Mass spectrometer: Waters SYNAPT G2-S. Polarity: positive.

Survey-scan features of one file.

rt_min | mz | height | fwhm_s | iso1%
22.08 | 355.071 | 6.9e2 | 7 | -
22.13 | 687.204 | 8.8e2 | 4 | -
22.15 | 241.984 | 4.0e2 | 14 | -
22.18 | 516.542 | 4.5e2 | 27 | -
22.18 | 262.979 | 4.3e2 | 8 | -
22.27 | 802.253 | 4.2e2 | 5 | -
22.31 | 104.992 | 4.1e2 | 14 | -
22.35 | 802.243 | 5.5e2 | 47 | -
22.37 | 761.218 | 1.8e3 | 108 | -
22.37 | 538.163 | 5.4e2 | 24 | 44
22.40 | 285.043 | 5.3e2 | 20 | -
22.42 | 124.087 | 4.4e2 | 19 | -
22.44 | 266.034 | 4.1e2 | 8 | -
22.45 | 522.597 | 3.9e2 | 19 | -
22.51 | 125.025 | 1.4e3 | 11 | -
22.56 | 762.209 | 7.3e2 | 10 | -
22.57 | 143.036 | 6.4e2 | 8 | -
22.65 | 415.035 | 5.0e2 | 47 | -
22.69 | 782.148 | 4.7e2 | 23 | 53
22.71 | 705.129 | 1.2e3 | 48 | -
22.71 | 803.242 | 3.9e2 | 10 | -
22.71 | 124.087 | 3.9e2 | 11 | -
22.72 | 439.174 | 6.0e2 | 8 | -
22.74 | 688.197 | 7.6e2 | 19 | -
22.76 | 779.150 | 1.1e3 | 5 | -
22.87 | 522.594 | 3.8e2 | 45 | -
22.91 | 176.875 | 3.8e2 | 7 | -
22.94 | 705.129 | 1.1e3 | 38 | -
22.94 | 780.149 | 9.9e2 | 89 | -
22.96 | 802.245 | 6.1e2 | 77 | -
22.97 | 423.197 | 4.5e2 | 10 | -
22.99 | 143.039 | 4.9e2 | 7 | -
22.99 | 247.004 | 4.3e2 | 12 | -
23.03 | 285.041 | 3.9e2 | 58 | -
23.04 | 226.010 | 6.5e2 | 11 | -
23.04 | 516.539 | 5.2e2 | 9 | -
23.04 | 836.244 | 4.0e2 | 15 | -
23.06 | 439.167 | 4.6e2 | 9 | -
23.14 | 360.957 | 4.1e2 | 26 | -
23.16 | 762.215 | 9.5e2 | 28 | -
23.17 | 801.244 | 1.1e3 | 53 | -
23.17 | 706.134 | 8.4e2 | 24 | -
23.17 | 241.986 | 4.3e2 | 9 | -
23.17 | 472.449 | 3.8e2 | 13 | -
23.19 | 802.235 | 4.4e2 | 5 | -
23.21 | 613.187 | 4.4e2 | 17 | -
23.24 | 258.280 | 4.7e2 | 6 | -
23.28 | 402.406 | 4.3e2 | 34 | -
23.28 | 422.470 | 3.8e2 | 8 | 37
23.29 | 780.153 | 9.0e2 | 11 | -
23.31 | 530.528 | 4.5e2 | 6 | -
23.33 | 612.186 | 9.2e2 | 10 | -
23.36 | 782.153 | 4.2e2 | 5 | -
23.41 | 836.234 | 6.7e2 | 15 | -
23.41 | 341.019 | 4.6e2 | 15 | -
23.43 | 474.464 | 4.2e2 | 17 | -
23.44 | 688.197 | 9.0e2 | 27 | 27
23.44 | 762.225 | 3.8e2 | 11 | -
23.46 | 538.161 | 5.1e2 | 26 | -
23.46 | 802.232 | 4.0e2 | 13 | -
23.51 | 551.624 | 6.9e2 | 10 | -
23.51 | 835.247 | 5.4e2 | 9 | -
23.51 | 516.543 | 4.7e2 | 12 | -
23.56 | 278.952 | 4.5e2 | 10 | -
23.60 | 612.183 | 1.3e3 | 6 | -
23.60 | 708.129 | 5.6e2 | 16 | -
23.61 | 212.236 | 5.4e2 | 4 | -
23.71 | 125.025 | 1.2e3 | 41 | -
23.73 | 140.002 | 7.0e2 | 69 | -
23.73 | 688.202 | 6.2e2 | 8 | -
23.73 | 707.136 | 4.1e2 | 11 | -
23.75 | 800.245 | 1.4e3 | 89 | -
23.78 | 613.187 | 5.2e2 | 16 | -
23.78 | 307.011 | 3.8e2 | 57 | -
23.80 | 781.146 | 8.4e2 | 63 | -
23.80 | 226.010 | 5.1e2 | 24 | -
23.80 | 389.395 | 4.7e2 | 23 | -
23.83 | 262.978 | 4.6e2 | 22 | -
23.88 | 631.112 | 5.1e2 | 9 | -
24.00 | 538.163 | 5.1e2 | 20 | 47
24.01 | 705.129 | 1.3e3 | 31 | -
24.05 | 779.156 | 8.5e2 | 14 | -
24.07 | 256.966 | 4.3e2 | 13 | -
24.07 | 570.599 | 3.8e2 | 19 | -
24.15 | 761.205 | 5.2e2 | 6 | -
24.17 | 460.478 | 5.0e2 | 12 | -
24.17 | 708.131 | 4.8e2 | 14 | -
24.33 | 707.135 | 5.6e2 | 8 | -
24.45 | 226.011 | 4.6e2 | 22 | -
24.45 | 423.197 | 3.9e2 | 11 | -
24.48 | 278.952 | 4.8e2 | 32 | -
24.75 | 781.153 | 5.5e2 | 9 | -
24.75 | 460.480 | 5.2e2 | 15 | -
24.87 | 613.188 | 5.3e2 | 5 | -
